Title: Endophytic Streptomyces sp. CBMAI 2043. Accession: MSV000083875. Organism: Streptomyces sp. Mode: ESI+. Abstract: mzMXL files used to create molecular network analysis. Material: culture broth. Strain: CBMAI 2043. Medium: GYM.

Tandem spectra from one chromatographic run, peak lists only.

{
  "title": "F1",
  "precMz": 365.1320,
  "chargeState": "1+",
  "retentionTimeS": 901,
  "msms": [[59.0593, 121], [75.0633, 110], [98.9849, 223], [120.0438, 1000], [137.0784, 176], [154.9186, 126], [156.0419, 155], [161.1308, 100], [162.1352, 137], [218.1299, 147], [232.9255, 136], [247.1532, 256], [291.1573, 104], [365.1360, 646]]
}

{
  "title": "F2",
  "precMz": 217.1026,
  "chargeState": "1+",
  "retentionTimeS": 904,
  "msms": [[55.9338, 120], [66.0467, 190], [84.0440, 102], [93.0578, 117], [96.9593, 427], [124.9662, 97], [137.9871, 172], [154.9422, 282], [175.0750, 167], [191.0820, 434], [203.0658, 271], [204.0894, 158], [205.1237, 158], [217.1034, 1000]]
}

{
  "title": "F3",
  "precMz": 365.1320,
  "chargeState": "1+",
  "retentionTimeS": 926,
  "msms": [[109.0324, 88], [136.0400, 679], [137.0447, 135], [161.0604, 127], [171.0642, 155], [209.0900, 193], [237.0883, 236], [241.0731, 177], [243.0992, 303], [255.0957, 146], [279.0760, 143], [324.1778, 89], [347.1805, 99], [365.1364, 1000]]
}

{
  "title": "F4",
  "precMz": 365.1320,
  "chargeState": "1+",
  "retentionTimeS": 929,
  "msms": [[57.0310, 48], [74.0596, 162], [131.0702, 46], [136.0402, 1000], [137.0419, 50], [173.1318, 50], [191.0813, 129], [203.0512, 52], [209.0906, 86], [237.0884, 474], [238.0870, 46], [247.1040, 62], [279.0875, 53], [365.1352, 325]]
}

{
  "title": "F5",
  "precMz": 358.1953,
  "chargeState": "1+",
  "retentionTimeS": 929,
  "msms": [[78.0364, 187], [105.0343, 137], [151.0731, 295], [163.0371, 136], [163.0757, 1000], [191.1292, 189], [219.1749, 71], [223.1313, 491], [224.1351, 110], [241.1203, 117], [286.1422, 728], [287.1428, 70], [318.0641, 141], [358.1998, 147]]
}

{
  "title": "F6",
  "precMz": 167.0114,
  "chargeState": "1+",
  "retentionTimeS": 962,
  "msms": [[56.9632, 61], [67.9341, 65], [84.9596, 373], [85.9465, 85], [88.9819, 43], [92.0497, 387], [93.0576, 380], [97.0308, 84], [110.9611, 51], [128.0262, 1000], [129.0289, 154], [149.0412, 114], [150.0519, 112], [152.1247, 77]]
}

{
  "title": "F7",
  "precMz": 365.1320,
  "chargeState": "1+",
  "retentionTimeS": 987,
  "msms": [[57.0337, 139], [74.0991, 99], [95.0829, 98], [101.0589, 216], [103.0529, 83], [212.1660, 107], [243.1000, 239], [264.1068, 118], [282.9811, 41], [283.1098, 64], [292.1788, 108], [306.1445, 124], [308.0653, 82], [365.1363, 1000]]
}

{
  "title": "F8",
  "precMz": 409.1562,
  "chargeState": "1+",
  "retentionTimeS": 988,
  "msms": [[56.0484, 105], [136.0396, 1000], [160.0382, 307], [178.0494, 947], [179.0533, 326], [216.0848, 176], [233.0948, 104], [237.0862, 665], [251.1033, 112], [261.0893, 262], [265.1517, 143], [349.1248, 99], [371.1633, 114], [375.1779, 126]]
}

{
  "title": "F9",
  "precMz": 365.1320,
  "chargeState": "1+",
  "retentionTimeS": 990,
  "msms": [[60.0512, 49], [74.0962, 55], [90.9788, 37], [136.0369, 43], [240.0561, 36], [243.0998, 72], [261.9149, 40], [280.9573, 78], [281.0779, 157], [285.8266, 161], [293.0896, 46], [320.2567, 75], [349.1635, 33], [365.1342, 1000]]
}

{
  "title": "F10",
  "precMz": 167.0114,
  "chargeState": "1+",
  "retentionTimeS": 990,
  "msms": [[65.0365, 48], [69.0322, 30], [78.9979, 59], [84.9596, 181], [92.0481, 178], [93.0585, 69], [96.9695, 50], [98.9828, 114], [109.0758, 27], [123.0914, 52], [128.0260, 1000], [128.0493, 31], [129.0283, 25], [130.0244, 56]]
}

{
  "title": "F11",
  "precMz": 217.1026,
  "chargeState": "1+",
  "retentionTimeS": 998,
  "msms": [[62.9811, 102], [73.9890, 182], [96.9593, 130], [98.0584, 116], [124.9665, 175], [130.0046, 147], [137.0969, 120], [145.1046, 160], [152.9960, 188], [171.1182, 118], [174.1211, 89], [178.1603, 99], [203.1443, 267], [217.1041, 1000]]
}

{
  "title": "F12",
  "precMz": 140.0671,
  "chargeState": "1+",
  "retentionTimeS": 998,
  "msms": [[56.9643, 702], [60.9869, 125], [61.0074, 262], [62.9635, 51], [64.0036, 68], [70.0124, 105], [75.0094, 50], [79.0165, 131], [80.9734, 190], [88.0226, 103], [96.0783, 135], [98.9845, 1000], [100.1111, 295], [102.1286, 54]]
}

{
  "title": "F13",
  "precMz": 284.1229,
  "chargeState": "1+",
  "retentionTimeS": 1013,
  "msms": [[100.0830, 22], [108.0885, 29], [120.0425, 18], [141.0980, 33], [158.9622, 27], [160.9900, 24], [170.9239, 20], [185.1357, 44], [208.0962, 31], [214.9181, 46], [227.1224, 53], [227.2003, 32], [269.0907, 24], [284.1256, 1000]]
}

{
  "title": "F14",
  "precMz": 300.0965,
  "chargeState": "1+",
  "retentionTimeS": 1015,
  "msms": [[56.0201, 772], [57.0676, 366], [89.0601, 1000], [121.0524, 536], [122.0832, 597], [133.0850, 488], [162.1371, 393], [175.9223, 459], [227.2198, 625], [233.1255, 916], [243.1223, 585], [255.1563, 376], [284.1225, 885], [284.2391, 485]]
}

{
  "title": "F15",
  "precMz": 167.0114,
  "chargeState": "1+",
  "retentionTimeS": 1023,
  "msms": [[53.0365, 42], [65.0393, 35], [84.9593, 268], [85.9464, 45], [85.9628, 69], [86.0178, 194], [92.0496, 681], [93.0545, 52], [98.9847, 111], [126.0660, 45], [127.0388, 346], [127.0734, 147], [128.0260, 1000], [130.0242, 81]]
}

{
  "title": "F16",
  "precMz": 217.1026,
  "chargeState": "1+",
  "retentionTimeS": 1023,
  "msms": [[96.9593, 155], [119.0863, 146], [124.9661, 80], [125.0970, 85], [130.0085, 101], [133.1002, 75], [137.9823, 75], [142.0768, 73], [149.0958, 84], [177.0931, 72], [190.0502, 80], [203.1433, 1000], [204.1457, 127], [217.1057, 527]]
}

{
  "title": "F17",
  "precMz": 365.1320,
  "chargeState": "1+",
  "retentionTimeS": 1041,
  "msms": [[69.0697, 120], [108.0529, 73], [209.1295, 67], [216.0849, 163], [219.0676, 73], [237.1111, 56], [238.0865, 69], [241.8824, 59], [243.0985, 174], [261.0373, 68], [265.1023, 61], [322.1833, 120], [351.2332, 123], [365.1355, 1000]]
}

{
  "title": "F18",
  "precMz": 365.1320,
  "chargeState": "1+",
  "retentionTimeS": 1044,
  "msms": [[74.0961, 65], [98.9820, 94], [155.0843, 122], [177.1252, 88], [180.0922, 126], [180.9924, 64], [233.1152, 166], [249.1403, 73], [280.1161, 83], [288.9157, 69], [324.3643, 62], [333.1768, 87], [347.1628, 59], [365.1347, 1000]]
}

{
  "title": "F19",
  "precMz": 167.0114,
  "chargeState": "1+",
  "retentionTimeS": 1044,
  "msms": [[65.0396, 77], [68.0079, 57], [69.0697, 40], [82.0151, 43], [84.9589, 189], [87.9447, 38], [92.0492, 616], [93.0571, 408], [98.9823, 81], [109.0756, 36], [124.0935, 89], [128.0260, 1000], [129.0319, 54], [130.0084, 32]]
}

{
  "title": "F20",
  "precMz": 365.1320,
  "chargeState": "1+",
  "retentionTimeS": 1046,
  "msms": [[150.0536, 51], [211.1141, 98], [233.1151, 313], [241.0773, 57], [242.9688, 64], [244.0967, 71], [254.1307, 88], [281.0721, 163], [283.0833, 174], [286.9146, 81], [327.1415, 93], [327.1598, 78], [330.8591, 70], [365.1343, 1000]]
}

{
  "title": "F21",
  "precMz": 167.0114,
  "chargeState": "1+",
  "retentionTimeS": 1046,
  "msms": [[65.0374, 76], [73.0277, 36], [74.0962, 31], [80.9734, 32], [84.9596, 279], [86.0186, 33], [92.0496, 474], [93.0575, 118], [98.9842, 43], [124.0520, 32], [125.0702, 39], [126.9644, 103], [128.0262, 1000], [130.0206, 174]]
}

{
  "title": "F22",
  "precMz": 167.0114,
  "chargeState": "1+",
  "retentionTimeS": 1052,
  "msms": [[65.0393, 25], [71.0486, 25], [80.9732, 56], [84.9603, 223], [88.9787, 34], [92.0496, 289], [93.0564, 125], [98.9844, 83], [125.0822, 34], [126.9720, 25], [127.0367, 32], [128.0263, 1000], [129.0335, 40], [130.0235, 67]]
}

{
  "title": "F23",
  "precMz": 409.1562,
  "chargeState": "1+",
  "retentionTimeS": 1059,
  "msms": [[74.0605, 60], [136.0398, 339], [137.0428, 42], [164.0351, 1000], [165.0373, 60], [166.0395, 29], [169.0590, 32], [175.0945, 44], [219.0779, 52], [237.0868, 287], [238.0886, 66], [239.0901, 35], [247.0671, 27], [265.0813, 44]]
}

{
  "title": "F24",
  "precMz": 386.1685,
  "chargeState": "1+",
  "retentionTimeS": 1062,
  "msms": [[75.0264, 1000], [104.0521, 199], [116.0876, 157], [120.0843, 615], [121.0866, 213], [210.1454, 114], [218.1185, 445], [218.1360, 182], [251.1060, 224], [275.0499, 241], [299.2347, 112], [301.0732, 143], [319.8677, 156], [386.1726, 705]]
}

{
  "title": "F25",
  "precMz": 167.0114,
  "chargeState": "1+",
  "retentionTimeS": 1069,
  "msms": [[65.0376, 56], [83.0866, 33], [84.9592, 149], [86.0191, 31], [86.0961, 41], [92.0488, 292], [93.0569, 84], [94.0743, 37], [98.0757, 26], [98.9847, 52], [128.0266, 1000], [129.0291, 53], [130.0259, 79], [136.0767, 65]]
}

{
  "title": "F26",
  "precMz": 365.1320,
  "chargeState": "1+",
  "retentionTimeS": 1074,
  "msms": [[73.0643, 44], [102.0622, 43], [156.1458, 71], [214.9139, 68], [235.1299, 44], [237.0635, 47], [240.8305, 44], [243.1007, 83], [244.0977, 62], [281.0835, 83], [285.9331, 55], [321.1232, 133], [328.0732, 71], [365.1352, 1000]]
}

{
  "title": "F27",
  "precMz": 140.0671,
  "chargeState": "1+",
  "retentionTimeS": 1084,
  "msms": [[56.9645, 676], [60.9854, 195], [61.0070, 293], [61.0275, 121], [62.9630, 80], [70.0135, 94], [79.0168, 190], [80.9734, 447], [88.0228, 116], [96.0769, 278], [97.0803, 170], [98.9843, 1000], [100.1127, 510], [102.0130, 158]]
}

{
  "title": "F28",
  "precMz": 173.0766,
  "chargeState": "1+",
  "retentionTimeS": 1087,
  "msms": [[69.0324, 411], [70.9788, 1000], [86.0589, 49], [92.9512, 167], [92.9649, 205], [107.0513, 375], [116.9757, 48], [118.0852, 208], [133.1011, 255], [143.0841, 175], [149.0241, 460], [158.0854, 71], [173.0785, 320]]
}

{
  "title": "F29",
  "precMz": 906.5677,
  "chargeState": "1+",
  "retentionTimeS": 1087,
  "msms": [[102.1286, 29], [136.0758, 8], [355.0788, 13], [418.7840, 28], [525.0490, 16], [556.8102, 9], [563.9782, 32], [602.9404, 22], [629.6691, 26], [644.8267, 24], [772.6077, 15], [892.4114, 9], [903.3403, 20], [906.5779, 1000]]
}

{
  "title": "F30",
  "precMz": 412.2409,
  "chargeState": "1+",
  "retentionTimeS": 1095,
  "msms": [[89.0591, 25], [105.0700, 39], [121.0520, 41], [121.0638, 28], [151.0727, 74], [218.9099, 51], [271.1353, 20], [277.1770, 1000], [278.1812, 193], [286.1427, 68], [287.1317, 21], [412.2448, 269]]
}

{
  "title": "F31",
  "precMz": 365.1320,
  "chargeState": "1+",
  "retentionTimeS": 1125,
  "msms": [[60.0432, 123], [71.0687, 71], [80.0584, 82], [155.0851, 103], [203.0509, 95], [243.1016, 74], [244.0982, 108], [251.2130, 71], [280.0714, 91], [297.1046, 79], [307.2670, 138], [327.2339, 68], [352.1606, 67], [365.1355, 1000]]
}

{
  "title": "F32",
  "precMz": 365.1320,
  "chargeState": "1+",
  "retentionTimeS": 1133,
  "msms": [[101.0590, 76], [102.0623, 56], [119.0876, 34], [120.9426, 42], [139.0728, 32], [177.0591, 31], [212.1296, 27], [223.0915, 40], [224.8813, 33], [239.0255, 88], [245.1017, 39], [307.1493, 57], [326.1100, 65], [365.1355, 1000]]
}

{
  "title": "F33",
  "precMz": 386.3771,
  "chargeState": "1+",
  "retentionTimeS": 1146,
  "msms": [[57.0703, 25], [75.0263, 404], [89.0579, 84], [93.0347, 33], [102.0733, 86], [106.0661, 59], [120.0839, 54], [346.0510, 46], [346.0703, 24], [347.1777, 36], [349.3478, 52], [352.2138, 25], [361.3316, 38], [386.3811, 1000]]
}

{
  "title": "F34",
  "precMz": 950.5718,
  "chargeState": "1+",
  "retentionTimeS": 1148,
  "msms": [[145.1214, 12], [417.0036, 10], [483.7798, 14], [572.7633, 6], [639.8069, 9], [762.8058, 14], [815.8676, 8], [821.6627, 9], [851.2051, 8], [861.0337, 8], [937.0612, 8], [944.8228, 7], [945.5276, 6], [950.5834, 1000]]
}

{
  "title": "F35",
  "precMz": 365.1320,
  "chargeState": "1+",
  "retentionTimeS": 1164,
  "msms": [[101.0563, 38], [181.1559, 38], [220.0538, 53], [226.8764, 93], [243.1000, 150], [244.8802, 91], [258.9406, 59], [265.0571, 29], [265.0852, 29], [311.1245, 59], [321.1856, 103], [324.1287, 142], [327.1663, 115], [365.1350, 1000]]
}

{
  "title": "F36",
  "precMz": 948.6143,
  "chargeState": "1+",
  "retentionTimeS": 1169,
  "msms": [[107.9668, 9], [140.0654, 17], [294.7136, 6], [314.8242, 13], [606.8200, 10], [695.4565, 10], [709.6420, 6], [717.4810, 6], [849.5912, 11], [866.1234, 8], [919.5056, 6], [920.6275, 7], [934.2809, 16], [948.6252, 1000]]
}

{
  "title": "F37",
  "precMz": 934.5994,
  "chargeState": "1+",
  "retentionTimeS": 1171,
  "msms": [[432.2955, 6], [533.8067, 7], [544.3655, 12], [552.4230, 6], [591.4526, 13], [710.4564, 18], [722.8219, 7], [752.6387, 10], [763.1636, 7], [919.6206, 9], [929.9222, 5], [934.6087, 1000]]
}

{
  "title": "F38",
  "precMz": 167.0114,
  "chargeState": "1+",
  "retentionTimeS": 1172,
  "msms": [[56.0492, 25], [65.0382, 30], [84.9595, 103], [86.0973, 26], [92.0493, 371], [93.0574, 138], [98.9826, 43], [123.0801, 38], [128.0264, 1000], [129.0291, 73], [130.0238, 99]]
}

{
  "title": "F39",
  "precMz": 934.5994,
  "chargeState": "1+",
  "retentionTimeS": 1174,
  "msms": [[572.8130, 9], [614.3723, 9], [648.1843, 8], [678.7214, 5], [699.1440, 12], [710.9842, 8], [785.0879, 10], [801.6114, 9], [851.6978, 18], [851.9496, 6], [885.0350, 8], [929.4346, 12], [932.4114, 12], [934.6094, 1000]]
}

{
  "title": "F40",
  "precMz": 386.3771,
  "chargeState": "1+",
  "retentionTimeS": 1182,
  "msms": [[61.0090, 24], [75.0254, 414], [76.0261, 53], [87.0464, 34], [93.0347, 29], [102.0728, 47], [104.0539, 30], [116.0875, 24], [190.0648, 23], [325.1000, 27], [327.1779, 31], [347.1772, 36], [349.3445, 29], [386.3803, 1000]]
}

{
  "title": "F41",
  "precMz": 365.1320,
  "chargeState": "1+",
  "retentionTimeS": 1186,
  "msms": [[69.0437, 50], [93.0282, 43], [101.0589, 41], [139.0750, 37], [150.0929, 39], [154.0578, 42], [155.0850, 85], [198.1893, 110], [211.0936, 84], [243.0997, 136], [250.9991, 39], [267.0868, 42], [311.1727, 39], [365.1353, 1000]]
}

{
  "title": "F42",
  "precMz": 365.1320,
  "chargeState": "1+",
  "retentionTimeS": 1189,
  "msms": [[56.0564, 47], [101.0590, 42], [127.0149, 105], [137.0582, 56], [155.0864, 39], [213.0922, 51], [243.0997, 73], [280.0240, 51], [283.8090, 118], [284.9974, 51], [322.1895, 48], [326.9637, 54], [351.1752, 141], [365.1356, 1000]]
}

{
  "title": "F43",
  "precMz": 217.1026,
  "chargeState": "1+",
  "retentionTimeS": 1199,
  "msms": [[84.9591, 130], [93.0545, 122], [93.9737, 104], [96.9602, 364], [101.0938, 104], [107.0841, 259], [124.9662, 220], [125.0938, 161], [135.1025, 135], [135.1186, 125], [200.1059, 161], [201.1631, 177], [205.1233, 98], [217.1053, 1000]]
}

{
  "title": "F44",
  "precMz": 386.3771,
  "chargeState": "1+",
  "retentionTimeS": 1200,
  "msms": [[63.0071, 43], [75.0260, 605], [76.0272, 28], [102.0728, 93], [104.0518, 31], [120.0843, 43], [122.0620, 55], [123.9403, 24], [127.0382, 36], [133.0856, 27], [217.0177, 37], [341.2382, 28], [347.1778, 41], [386.3814, 1000]]
}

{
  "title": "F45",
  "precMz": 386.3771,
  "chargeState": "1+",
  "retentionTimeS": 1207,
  "msms": [[59.0297, 22], [75.0259, 343], [76.0253, 37], [102.0737, 116], [104.0531, 75], [104.0674, 22], [106.0680, 24], [120.0842, 40], [147.0434, 41], [264.2078, 24], [265.0721, 24], [333.1581, 21], [360.3353, 24], [386.3812, 1000]]
}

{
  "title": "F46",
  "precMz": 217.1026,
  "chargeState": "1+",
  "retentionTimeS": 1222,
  "msms": [[81.0717, 160], [83.0834, 194], [96.9599, 250], [110.9738, 111], [119.0866, 434], [125.0937, 282], [135.0790, 132], [136.0362, 106], [145.1005, 143], [170.1070, 232], [179.1091, 100], [205.1199, 109], [215.1610, 121], [217.1046, 1000]]
}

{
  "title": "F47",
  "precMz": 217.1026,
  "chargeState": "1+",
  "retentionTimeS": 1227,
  "msms": [[53.0366, 66], [57.0683, 70], [69.0689, 55], [83.0488, 51], [107.0850, 97], [108.0880, 59], [135.0786, 86], [135.1157, 86], [147.0811, 77], [158.1045, 67], [201.0952, 50], [205.1209, 232], [205.9328, 104], [217.1051, 1000]]
}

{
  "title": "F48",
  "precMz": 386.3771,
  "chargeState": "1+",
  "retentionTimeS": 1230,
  "msms": [[75.0258, 505], [89.0408, 30], [89.0604, 23], [97.0998, 27], [102.0747, 23], [104.0526, 72], [120.0844, 31], [122.0631, 43], [122.0776, 18], [162.0538, 26], [255.0519, 17], [271.8351, 19], [368.3737, 32], [386.3813, 1000]]
}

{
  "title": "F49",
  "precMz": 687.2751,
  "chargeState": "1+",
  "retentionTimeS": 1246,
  "msms": [[71.0464, 15], [107.9667, 11], [233.0103, 9], [268.0994, 9], [353.1148, 8], [367.1338, 16], [425.1326, 11], [439.0786, 10], [573.9474, 21], [599.2294, 33], [600.2352, 10], [630.3295, 9], [632.0059, 12], [687.2830, 1000]]
}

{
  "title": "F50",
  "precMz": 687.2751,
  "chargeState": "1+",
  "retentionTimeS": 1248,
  "msms": [[117.0917, 15], [133.0819, 29], [195.0396, 11], [367.1391, 16], [388.3258, 17], [417.0879, 44], [426.7330, 20], [437.1337, 32], [497.8928, 16], [520.8527, 19], [599.2293, 76], [609.1275, 19], [655.3953, 43], [687.2819, 1000]]
}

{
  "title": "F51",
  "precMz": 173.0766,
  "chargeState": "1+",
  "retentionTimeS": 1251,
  "msms": [[51.9397, 142], [55.0567, 117], [57.0442, 388], [88.9819, 329], [116.9982, 468], [121.0483, 344], [129.0719, 271], [135.0443, 1000]]
}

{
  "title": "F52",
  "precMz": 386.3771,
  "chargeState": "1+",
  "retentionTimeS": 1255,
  "msms": [[75.0256, 391], [76.0257, 25], [77.0043, 20], [102.0735, 85], [104.0517, 25], [105.0530, 19], [106.0681, 21], [118.0314, 20], [120.0836, 106], [122.0248, 55], [122.0623, 38], [345.1640, 24], [347.1806, 20], [386.3811, 1000]]
}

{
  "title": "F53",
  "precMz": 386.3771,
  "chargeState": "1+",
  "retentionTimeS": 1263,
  "msms": [[75.0261, 346], [89.0603, 15], [102.0739, 32], [104.0523, 39], [106.0716, 15], [119.0497, 18], [120.0841, 123], [121.0831, 18], [133.0892, 15], [190.0271, 12], [313.2958, 13], [333.1723, 13], [345.1529, 19], [386.3812, 1000]]
}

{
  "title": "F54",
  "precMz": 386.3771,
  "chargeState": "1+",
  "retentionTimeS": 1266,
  "msms": [[75.0257, 333], [77.0226, 20], [90.0375, 19], [93.0365, 18], [102.0728, 44], [104.0531, 42], [106.0679, 36], [111.0559, 12], [120.0839, 40], [149.0971, 24], [166.9441, 15], [177.1164, 16], [247.2077, 13], [386.3808, 1000]]
}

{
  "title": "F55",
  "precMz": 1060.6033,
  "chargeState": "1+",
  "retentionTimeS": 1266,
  "msms": [[120.0456, 7], [357.2000, 8], [363.2371, 6], [443.1950, 18], [804.3567, 6], [862.4952, 5], [1003.2856, 5], [1016.5862, 7], [1033.6024, 5], [1042.6086, 5], [1060.6136, 1000]]
}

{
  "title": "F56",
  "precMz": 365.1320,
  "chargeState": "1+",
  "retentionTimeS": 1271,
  "msms": [[95.0325, 68], [95.0458, 90], [98.9848, 61], [147.0768, 67], [155.0851, 100], [207.1360, 116], [225.0389, 245], [233.0888, 80], [239.0958, 62], [243.0951, 135], [264.9404, 115], [306.1844, 85], [332.3257, 68], [365.1368, 1000]]
}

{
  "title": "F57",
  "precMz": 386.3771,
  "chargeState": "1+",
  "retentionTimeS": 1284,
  "msms": [[57.0677, 15], [72.0808, 29], [75.0258, 340], [76.0280, 13], [77.0052, 11], [93.0378, 38], [102.0730, 57], [104.0526, 30], [116.0878, 21], [120.0841, 83], [270.2490, 20], [287.1449, 10], [307.0466, 13], [386.3810, 1000]]
}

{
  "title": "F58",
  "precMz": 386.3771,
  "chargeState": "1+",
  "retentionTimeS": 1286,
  "msms": [[61.0111, 15], [75.0259, 363], [76.0249, 30], [88.0562, 24], [102.0740, 44], [104.0522, 93], [120.0844, 52], [122.0626, 32], [124.0640, 15], [153.0899, 18], [297.1723, 17], [323.3157, 13], [342.3183, 16], [386.3807, 1000]]
}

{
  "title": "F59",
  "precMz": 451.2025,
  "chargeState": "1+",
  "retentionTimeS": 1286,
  "msms": [[69.0696, 50], [74.0583, 125], [136.0396, 275], [146.0248, 41], [164.0351, 1000], [177.1117, 40], [191.0810, 50], [209.0946, 44], [219.0775, 58], [237.0863, 438], [238.0905, 138], [256.0040, 58], [265.0813, 247], [365.1198, 88]]
}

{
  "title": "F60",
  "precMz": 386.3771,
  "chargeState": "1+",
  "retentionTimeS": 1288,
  "msms": [[75.0257, 377], [76.0281, 16], [77.0055, 17], [77.0227, 24], [89.0595, 15], [102.0730, 67], [104.0523, 36], [116.0890, 23], [120.0850, 44], [122.0624, 42], [235.0108, 15], [300.1259, 15], [333.1706, 27], [386.3811, 1000]]
}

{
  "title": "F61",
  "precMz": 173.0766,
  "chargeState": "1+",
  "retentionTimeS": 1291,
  "msms": [[59.0615, 323], [80.0583, 311], [86.0619, 257], [89.0390, 294], [94.0608, 348], [94.9656, 537], [98.9641, 719], [134.0839, 442], [135.0423, 567], [136.0738, 532], [142.0769, 682], [147.0746, 1000], [149.0953, 334], [168.0619, 263]]
}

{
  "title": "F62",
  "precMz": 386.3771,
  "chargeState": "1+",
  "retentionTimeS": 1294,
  "msms": [[57.0703, 18], [75.0259, 355], [76.0263, 23], [77.0053, 38], [77.0231, 16], [88.0577, 36], [102.0734, 132], [104.0533, 78], [118.0698, 15], [120.0845, 56], [122.0621, 28], [342.1141, 17], [342.3206, 16], [386.3812, 1000]]
}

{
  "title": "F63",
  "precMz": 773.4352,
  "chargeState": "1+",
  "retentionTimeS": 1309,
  "msms": [[73.0467, 27], [88.0195, 33], [89.0595, 31], [387.3595, 34], [420.0089, 22], [426.2397, 48], [431.2218, 19], [524.0684, 21], [547.1661, 25], [603.1701, 53], [651.0363, 20], [758.5490, 43], [759.5013, 33], [773.4449, 1000]]
}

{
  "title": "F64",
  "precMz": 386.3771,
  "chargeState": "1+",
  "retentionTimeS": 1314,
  "msms": [[62.0077, 21], [72.0892, 16], [75.0254, 379], [76.0252, 24], [77.0054, 24], [77.0236, 18], [102.0732, 94], [103.0754, 20], [104.0520, 33], [107.9669, 19], [120.0831, 75], [122.0632, 21], [134.1000, 12], [386.3812, 1000]]
}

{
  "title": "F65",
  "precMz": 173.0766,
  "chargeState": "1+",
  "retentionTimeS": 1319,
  "msms": [[87.0454, 1000], [90.9789, 496], [92.0370, 370], [115.0742, 257], [121.0648, 129], [136.0198, 679], [143.0874, 417], [153.0215, 286], [159.0839, 223]]
}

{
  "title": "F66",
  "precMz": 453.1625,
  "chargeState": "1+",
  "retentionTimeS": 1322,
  "msms": [[71.0840, 26], [90.9755, 64], [101.0589, 20], [107.9641, 34], [191.1805, 31], [192.9410, 22], [275.1631, 43], [295.3306, 25], [372.0294, 32], [385.1783, 52], [413.2698, 22], [422.1547, 21], [437.1940, 37], [453.1678, 1000]]
}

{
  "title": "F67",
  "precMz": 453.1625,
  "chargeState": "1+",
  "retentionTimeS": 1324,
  "msms": [[59.0482, 9], [85.1001, 10], [96.9224, 16], [97.8872, 11], [99.0811, 8], [142.9392, 7], [206.1161, 8], [231.0616, 9], [244.8597, 9], [257.1203, 7], [371.1571, 8], [381.6578, 12], [438.2013, 7], [453.1661, 1000]]
}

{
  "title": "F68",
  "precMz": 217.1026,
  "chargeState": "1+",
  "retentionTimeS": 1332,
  "msms": [[57.0681, 127], [96.9595, 210], [100.9410, 121], [113.9634, 122], [123.0455, 87], [131.0119, 143], [147.1146, 96], [159.1057, 107], [174.0522, 283], [175.0358, 195], [175.0888, 74], [177.1026, 248], [205.1203, 90], [217.1053, 1000]]
}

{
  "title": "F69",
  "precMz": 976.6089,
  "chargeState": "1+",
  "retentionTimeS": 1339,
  "msms": [[292.1969, 5], [552.2280, 7], [890.1846, 6], [976.6207, 1000]]
}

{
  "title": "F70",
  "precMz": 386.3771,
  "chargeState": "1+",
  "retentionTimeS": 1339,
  "msms": [[75.0258, 400], [76.0284, 14], [89.0588, 11], [93.0354, 10], [102.0734, 50], [104.0525, 49], [110.0684, 12], [116.0878, 10], [120.0835, 61], [121.0868, 11], [122.0634, 16], [143.0883, 12], [340.3377, 12], [386.3816, 1000]]
}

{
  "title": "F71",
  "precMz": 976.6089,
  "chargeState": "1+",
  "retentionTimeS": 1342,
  "msms": [[221.0847, 37], [333.3506, 29], [412.8981, 20], [445.0337, 28], [453.1690, 28], [481.0167, 26], [711.9250, 16], [795.2836, 16], [808.0775, 31], [870.1906, 19], [881.8396, 17], [932.3268, 22], [937.4951, 41], [976.6181, 1000]]
}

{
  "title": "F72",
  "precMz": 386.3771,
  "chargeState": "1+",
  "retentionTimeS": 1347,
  "msms": [[75.0255, 436], [76.0248, 23], [77.0235, 15], [87.0416, 10], [93.0363, 13], [102.0733, 72], [104.0527, 29], [104.0709, 27], [105.0552, 11], [108.0465, 11], [120.0838, 32], [133.0851, 11], [301.8603, 12], [386.3815, 1000]]
}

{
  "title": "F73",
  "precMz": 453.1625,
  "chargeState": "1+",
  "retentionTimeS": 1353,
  "msms": [[57.0677, 193], [71.0661, 191], [125.0983, 276], [130.1601, 213], [215.1309, 169], [217.1951, 379], [263.1474, 286], [271.2080, 393], [299.2706, 206], [321.9168, 185], [372.8904, 215], [394.1696, 587], [414.2689, 298], [453.1654, 1000]]
}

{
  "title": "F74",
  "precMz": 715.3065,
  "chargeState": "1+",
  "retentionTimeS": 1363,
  "msms": [[300.1662, 13], [375.0765, 20], [378.1089, 16], [381.1496, 14], [383.1125, 18], [395.1746, 14], [413.1761, 44], [426.2517, 26], [437.1899, 26], [539.2513, 14], [613.2463, 26], [627.2646, 24], [696.5420, 28], [715.3149, 1000]]
}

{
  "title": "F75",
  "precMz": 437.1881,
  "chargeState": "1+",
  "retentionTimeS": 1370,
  "msms": [[80.9472, 27], [101.0593, 26], [107.9664, 28], [158.9656, 20], [182.9646, 20], [204.1753, 19], [233.1150, 22], [347.1507, 22], [357.1492, 103], [358.1498, 21], [364.7778, 24], [399.1765, 28], [401.2650, 21], [437.1934, 1000]]
}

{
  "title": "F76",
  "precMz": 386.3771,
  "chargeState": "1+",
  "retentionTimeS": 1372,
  "msms": [[72.0814, 14], [75.0255, 401], [76.0265, 16], [77.0045, 13], [89.0579, 10], [93.0361, 14], [102.0731, 71], [104.0526, 77], [105.0501, 14], [109.0996, 11], [120.0842, 69], [122.0628, 18], [368.3711, 11], [386.3810, 1000]]
}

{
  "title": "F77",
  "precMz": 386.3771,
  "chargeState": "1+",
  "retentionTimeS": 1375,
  "msms": [[61.0102, 14], [75.0255, 394], [76.0251, 18], [77.0232, 18], [88.0574, 17], [90.0368, 10], [93.0371, 16], [102.0729, 57], [104.0525, 88], [116.0884, 11], [120.0835, 77], [122.0630, 13], [147.1146, 10], [386.3811, 1000]]
}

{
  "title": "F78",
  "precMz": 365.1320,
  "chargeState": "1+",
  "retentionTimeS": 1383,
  "msms": [[59.0466, 106], [85.0994, 128], [88.0746, 93], [93.0679, 124], [237.0211, 100], [239.0267, 287], [243.0997, 137], [263.1640, 81], [277.1222, 155], [319.2802, 81], [324.1731, 125], [326.1418, 113], [333.2084, 196], [365.1358, 1000]]
}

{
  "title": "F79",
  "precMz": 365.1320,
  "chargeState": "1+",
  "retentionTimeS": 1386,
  "msms": [[95.0493, 30], [119.0864, 72], [121.0980, 41], [184.9814, 30], [195.0390, 55], [203.1453, 37], [238.0657, 57], [240.1932, 30], [243.1003, 30], [244.0983, 36], [251.1244, 58], [281.0842, 44], [291.1564, 36], [365.1350, 1000]]
}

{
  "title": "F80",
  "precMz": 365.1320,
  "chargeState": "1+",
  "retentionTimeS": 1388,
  "msms": [[69.0697, 79], [90.9755, 129], [107.9668, 109], [113.0942, 70], [135.0428, 81], [155.0465, 67], [163.0761, 72], [220.1431, 119], [226.8736, 69], [307.1011, 79], [322.0829, 108], [324.1413, 120], [333.1619, 214], [365.1360, 1000]]
}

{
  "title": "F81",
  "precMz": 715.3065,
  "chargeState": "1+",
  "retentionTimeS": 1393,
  "msms": [[71.0486, 129], [103.0739, 45], [276.0986, 49], [312.1248, 45], [328.9315, 42], [332.0413, 49], [413.1798, 44], [427.9943, 19], [625.4177, 15], [627.2560, 42], [628.2583, 52], [687.2801, 22], [711.9976, 19], [715.3142, 1000]]
}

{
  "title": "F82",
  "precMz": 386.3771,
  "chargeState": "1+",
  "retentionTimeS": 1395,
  "msms": [[61.0111, 11], [72.0807, 11], [75.0258, 386], [76.0270, 41], [77.0226, 14], [88.0579, 9], [89.0607, 11], [93.0366, 12], [102.0732, 65], [104.0527, 70], [120.0840, 100], [121.0868, 9], [122.0642, 10], [386.3815, 1000]]
}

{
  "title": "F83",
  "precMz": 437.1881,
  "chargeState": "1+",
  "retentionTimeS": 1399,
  "msms": [[85.1026, 39], [160.0826, 28], [163.1469, 26], [191.1819, 37], [203.1801, 102], [221.1539, 37], [238.0977, 48], [303.1194, 29], [351.2013, 27], [357.1476, 103], [359.1490, 26], [365.1945, 36], [399.3221, 30], [437.1938, 1000]]
}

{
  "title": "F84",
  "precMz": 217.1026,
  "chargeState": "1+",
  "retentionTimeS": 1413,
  "msms": [[59.0508, 61], [85.0264, 50], [96.9628, 68], [97.0996, 112], [120.0883, 54], [124.9664, 48], [125.0706, 71], [137.9873, 60], [149.0933, 94], [159.1051, 44], [178.1345, 117], [204.0718, 57], [205.9278, 42], [217.1037, 1000]]
}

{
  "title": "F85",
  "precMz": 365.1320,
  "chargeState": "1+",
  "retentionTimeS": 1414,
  "msms": [[100.0747, 109], [105.0359, 66], [116.0533, 61], [123.0417, 64], [203.0522, 83], [205.0804, 62], [223.0939, 122], [238.2574, 74], [243.0998, 56], [306.3199, 49], [324.1606, 174], [325.1716, 67], [326.1668, 73], [365.1360, 1000]]
}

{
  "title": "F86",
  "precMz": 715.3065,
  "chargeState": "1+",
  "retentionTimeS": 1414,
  "msms": [[140.0677, 18], [325.1211, 29], [339.1251, 13], [343.1377, 19], [413.1779, 91], [424.1134, 13], [435.2120, 18], [453.1614, 13], [510.3350, 14], [540.2191, 18], [605.2175, 16], [627.2593, 46], [628.2745, 35], [715.3148, 1000]]
}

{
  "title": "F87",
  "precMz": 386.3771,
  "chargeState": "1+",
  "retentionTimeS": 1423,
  "msms": [[75.0255, 370], [76.0265, 25], [77.0049, 16], [77.0228, 10], [88.0583, 25], [90.0362, 16], [102.0732, 66], [104.0525, 56], [116.0894, 12], [120.0842, 56], [121.0848, 14], [122.0637, 15], [269.2495, 10], [386.3812, 1000]]
}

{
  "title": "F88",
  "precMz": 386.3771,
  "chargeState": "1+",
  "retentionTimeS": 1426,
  "msms": [[72.0802, 11], [75.0256, 378], [76.0264, 18], [77.0236, 19], [88.0570, 15], [93.0356, 12], [102.0729, 53], [104.0523, 44], [105.0553, 9], [120.0843, 72], [122.0634, 17], [134.0982, 13], [386.3813, 1000]]
}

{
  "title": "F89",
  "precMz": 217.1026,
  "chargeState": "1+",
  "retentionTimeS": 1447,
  "msms": [[57.0705, 210], [58.0669, 69], [81.0325, 49], [99.0949, 51], [114.9704, 100], [119.0888, 40], [124.9679, 43], [132.0464, 47], [135.9235, 58], [178.0884, 57], [190.1124, 35], [204.1497, 50], [205.1224, 122], [217.1046, 1000]]
}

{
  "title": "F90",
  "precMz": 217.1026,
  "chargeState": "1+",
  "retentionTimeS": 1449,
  "msms": [[69.0697, 75], [96.9594, 48], [125.0941, 92], [134.9982, 40], [135.0826, 148], [135.1067, 40], [159.1188, 44], [161.0607, 57], [164.1196, 39], [177.1257, 120], [191.1136, 37], [203.1084, 63], [205.1238, 52], [217.1038, 1000]]
}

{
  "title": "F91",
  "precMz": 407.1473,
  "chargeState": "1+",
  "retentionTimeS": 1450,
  "msms": [[112.0746, 300], [152.1079, 260], [204.0866, 423], [207.0604, 291], [211.0365, 210], [222.9686, 209], [225.1467, 297], [239.0316, 449], [243.1012, 234], [283.0929, 525], [335.2188, 270], [366.1401, 1000], [367.1531, 296], [368.2394, 286]]
}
